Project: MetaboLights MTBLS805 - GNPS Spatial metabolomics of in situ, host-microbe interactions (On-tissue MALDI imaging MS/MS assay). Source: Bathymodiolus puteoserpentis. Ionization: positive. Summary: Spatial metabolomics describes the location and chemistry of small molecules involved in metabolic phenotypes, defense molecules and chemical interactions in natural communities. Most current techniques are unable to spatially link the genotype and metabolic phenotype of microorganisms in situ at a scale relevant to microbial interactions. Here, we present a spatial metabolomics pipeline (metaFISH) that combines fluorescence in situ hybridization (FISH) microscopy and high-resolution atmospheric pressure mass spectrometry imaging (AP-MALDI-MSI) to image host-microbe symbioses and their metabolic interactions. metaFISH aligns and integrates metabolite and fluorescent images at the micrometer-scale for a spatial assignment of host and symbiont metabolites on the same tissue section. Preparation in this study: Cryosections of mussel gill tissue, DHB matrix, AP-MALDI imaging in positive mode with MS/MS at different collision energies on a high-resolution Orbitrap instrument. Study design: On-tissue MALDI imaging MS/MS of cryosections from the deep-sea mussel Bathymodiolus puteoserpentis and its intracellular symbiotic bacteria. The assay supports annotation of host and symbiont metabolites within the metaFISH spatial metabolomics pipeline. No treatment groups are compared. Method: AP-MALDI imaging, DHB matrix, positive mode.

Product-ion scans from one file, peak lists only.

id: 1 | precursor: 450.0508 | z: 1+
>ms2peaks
m=108.9355 i=75
m=159.0055 i=1000
m=177.0160 i=113
m=295.0207 i=385
m=312.3164 i=70
m=313.0312 i=973
m=314.0347 i=82
m=322.6771 i=67
m=348.2964 i=70
m=450.0500 i=594

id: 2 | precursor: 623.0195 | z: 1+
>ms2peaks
m=213.9640 i=58
m=238.1990 i=69
m=350.9871 i=606
m=442.0128 i=60
m=447.7504 i=59
m=453.6891 i=58
m=477.0082 i=56
m=487.0028 i=644
m=491.2321 i=65
m=623.0191 i=1000

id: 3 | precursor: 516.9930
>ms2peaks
m=104.1077 i=458
m=146.9821 i=186
m=172.8664 i=97
m=199.8621 i=104
m=203.1749 i=105
m=366.9615 i=130
m=457.2316 i=1000
m=468.9592 i=97
m=491.2327 i=116
m=516.9924 i=274

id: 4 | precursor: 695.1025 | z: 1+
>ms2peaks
m=137.0238 i=1000
m=151.0394 i=764
m=237.7729 i=88
m=237.7760 i=63
m=273.0391 i=778
m=287.0546 i=630
m=310.3286 i=57
m=409.0541 i=82
m=422.3704 i=57
m=443.3634 i=56

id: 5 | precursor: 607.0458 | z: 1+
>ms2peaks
m=198.9977 i=224
m=221.2204 i=51
m=268.8796 i=49
m=334.3340 i=49
m=335.0130 i=630
m=449.6794 i=50
m=471.0289 i=796
m=472.0326 i=53
m=554.2346 i=51
m=607.0450 i=1000

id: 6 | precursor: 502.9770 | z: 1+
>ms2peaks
m=129.1605 i=55
m=200.0020 i=78
m=228.1987 i=57
m=230.9454 i=620
m=249.2360 i=65
m=366.9607 i=1000
m=377.3979 i=55
m=447.0961 i=76
m=466.4829 i=61
m=502.9768 i=524

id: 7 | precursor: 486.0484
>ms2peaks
m=198.9977 i=293
m=213.0132 i=79
m=213.9637 i=88
m=214.9716 i=255
m=335.0132 i=188
m=349.0288 i=277
m=350.0323 i=49
m=350.9871 i=1000
m=372.9771 i=52
m=486.0474 i=183

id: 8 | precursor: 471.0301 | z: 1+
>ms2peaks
m=197.9900 i=29
m=198.9978 i=505
m=296.1184 i=20
m=335.0133 i=1000
m=336.0166 i=29
m=431.0031 i=23
m=471.0290 i=564

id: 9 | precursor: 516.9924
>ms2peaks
m=104.1077 i=665
m=146.9820 i=221
m=214.7472 i=33
m=230.9455 i=41
m=311.2574 i=146
m=380.9764 i=106
m=442.8426 i=33
m=457.2316 i=1000
m=458.2350 i=187
m=516.9921 i=127

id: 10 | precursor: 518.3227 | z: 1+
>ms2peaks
m=104.1077 i=432
m=146.9822 i=44
m=259.0709 i=24
m=396.1614 i=24
m=458.2352 i=42
m=459.2473 i=661
m=482.9480 i=30
m=491.2094 i=35
m=512.9630 i=25
m=518.3207 i=1000

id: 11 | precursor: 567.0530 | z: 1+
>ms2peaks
m=152.1944 i=72
m=295.0207 i=214
m=309.8866 i=69
m=320.2916 i=68
m=391.4185 i=68
m=397.8798 i=71
m=407.4806 i=71
m=431.0363 i=675
m=431.2689 i=66
m=567.0522 i=1000

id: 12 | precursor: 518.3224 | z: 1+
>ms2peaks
m=102.9499 i=71
m=104.1077 i=614
m=146.9821 i=115
m=184.0734 i=71
m=286.1313 i=71
m=350.0663 i=74
m=434.4923 i=74
m=458.2347 i=77
m=459.2474 i=1000
m=518.3205 i=999

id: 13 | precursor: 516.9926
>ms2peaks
m=104.1077 i=471
m=146.9821 i=436
m=230.9455 i=52
m=311.2575 i=298
m=366.9608 i=89
m=380.9765 i=164
m=420.7907 i=52
m=457.2314 i=1000
m=458.2351 i=206
m=472.5199 i=52

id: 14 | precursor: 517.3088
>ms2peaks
m=104.1077 i=1000
m=146.9821 i=497
m=311.2575 i=154
m=380.9761 i=50
m=431.8241 i=49
m=457.2316 i=787
m=458.2352 i=315
m=459.2471 i=300
m=491.1988 i=46
m=517.3079 i=407

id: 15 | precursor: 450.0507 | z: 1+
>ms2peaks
m=159.0055 i=964
m=160.0088 i=175
m=169.8585 i=96
m=204.8330 i=80
m=295.0209 i=340
m=313.0312 i=943
m=314.0347 i=119
m=338.8592 i=84
m=426.8659 i=84
m=450.0504 i=1000

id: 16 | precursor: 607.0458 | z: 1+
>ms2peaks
m=197.9900 i=124
m=198.9978 i=466
m=334.0053 i=33
m=334.9607 i=34
m=335.0132 i=1000
m=410.2802 i=34
m=411.6990 i=33
m=471.0293 i=477
m=507.3401 i=33
m=607.0453 i=452

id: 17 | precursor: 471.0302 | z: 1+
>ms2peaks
m=160.1666 i=32
m=187.7751 i=27
m=198.9978 i=409
m=309.6817 i=28
m=334.0052 i=33
m=335.0132 i=933
m=336.0169 i=37
m=372.2535 i=30
m=414.9114 i=29
m=471.0288 i=1000

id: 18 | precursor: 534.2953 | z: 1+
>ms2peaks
m=104.1078 i=509
m=210.7748 i=71
m=283.9344 i=80
m=348.0406 i=75
m=352.2816 i=74
m=391.8989 i=76
m=453.9510 i=70
m=463.4962 i=75
m=475.2218 i=106
m=534.2947 i=1000

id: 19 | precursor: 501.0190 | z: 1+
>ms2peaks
m=214.9717 i=398
m=227.9796 i=72
m=228.9873 i=124
m=350.9872 i=536
m=365.0028 i=1000
m=377.3636 i=61
m=482.8292 i=63
m=488.9953 i=65
m=491.2242 i=66
m=501.0188 i=876

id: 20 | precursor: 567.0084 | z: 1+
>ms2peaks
m=151.1272 i=62
m=159.0055 i=124
m=160.9400 i=62
m=219.1239 i=73
m=219.9808 i=59
m=222.9677 i=60
m=277.0977 i=70
m=295.0208 i=301
m=431.0365 i=1000
m=454.5298 i=59

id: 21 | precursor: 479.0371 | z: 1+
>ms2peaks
m=188.8130 i=289
m=195.9055 i=253
m=206.0549 i=295
m=252.9335 i=289
m=257.2577 i=292
m=321.6723 i=272
m=419.2545 i=1000
m=436.0102 i=254
m=449.0410 i=260
m=473.7607 i=298

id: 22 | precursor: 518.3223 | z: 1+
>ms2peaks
m=104.1077 i=815
m=146.9823 i=112
m=313.2734 i=91
m=381.4189 i=58
m=386.7350 i=59
m=435.1149 i=61
m=456.3555 i=63
m=459.2474 i=1000
m=491.2501 i=61
m=518.3209 i=665

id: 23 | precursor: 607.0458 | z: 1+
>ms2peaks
m=197.9900 i=40
m=198.9977 i=157
m=202.0379 i=44
m=289.1153 i=37
m=335.0134 i=256
m=388.9167 i=39
m=449.3965 i=36
m=471.0290 i=480
m=570.5533 i=45
m=607.0450 i=1000

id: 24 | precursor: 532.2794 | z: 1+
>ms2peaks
m=104.1077 i=1000
m=162.9557 i=101
m=238.7320 i=77
m=356.9953 i=96
m=465.9560 i=76
m=473.2055 i=436
m=473.2257 i=136
m=491.4273 i=80
m=503.5942 i=77
m=532.2786 i=960

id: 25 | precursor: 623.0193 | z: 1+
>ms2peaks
m=198.9977 i=91
m=213.9638 i=41
m=214.9716 i=192
m=238.2037 i=85
m=350.9870 i=1000
m=351.9905 i=50
m=442.9923 i=32
m=485.9949 i=50
m=487.0029 i=407
m=623.0188 i=245

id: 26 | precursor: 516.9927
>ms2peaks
m=104.1077 i=775
m=113.9557 i=78
m=146.9822 i=332
m=271.9171 i=75
m=366.9609 i=110
m=380.9766 i=100
m=457.2317 i=1000
m=458.2350 i=114
m=473.2538 i=71
m=516.9918 i=110

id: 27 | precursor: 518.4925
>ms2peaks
m=104.1077 i=631
m=239.8140 i=75
m=287.2156 i=81
m=327.3200 i=78
m=335.4111 i=79
m=339.2861 i=74
m=431.1296 i=74
m=459.2470 i=1000
m=467.4935 i=80
m=515.1661 i=72

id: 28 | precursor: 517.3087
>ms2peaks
m=104.1077 i=1000
m=146.9821 i=373
m=277.1297 i=123
m=302.0016 i=111
m=345.1006 i=112
m=380.9764 i=163
m=457.2316 i=650
m=458.2347 i=544
m=459.2472 i=348
m=517.3083 i=884

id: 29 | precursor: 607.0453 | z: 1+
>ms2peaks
m=197.9899 i=72
m=198.9978 i=510
m=334.0055 i=55
m=335.0132 i=1000
m=336.0161 i=46
m=380.3408 i=38
m=471.0289 i=691
m=473.6592 i=38
m=570.6514 i=38
m=607.0447 i=702

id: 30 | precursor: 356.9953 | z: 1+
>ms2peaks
m=180.7818 i=59
m=197.0046 i=62
m=220.9795 i=1000
m=241.0494 i=65
m=265.2411 i=60
m=290.7069 i=64
m=301.2094 i=67
m=333.6930 i=62
m=339.0467 i=227
m=356.9949 i=412
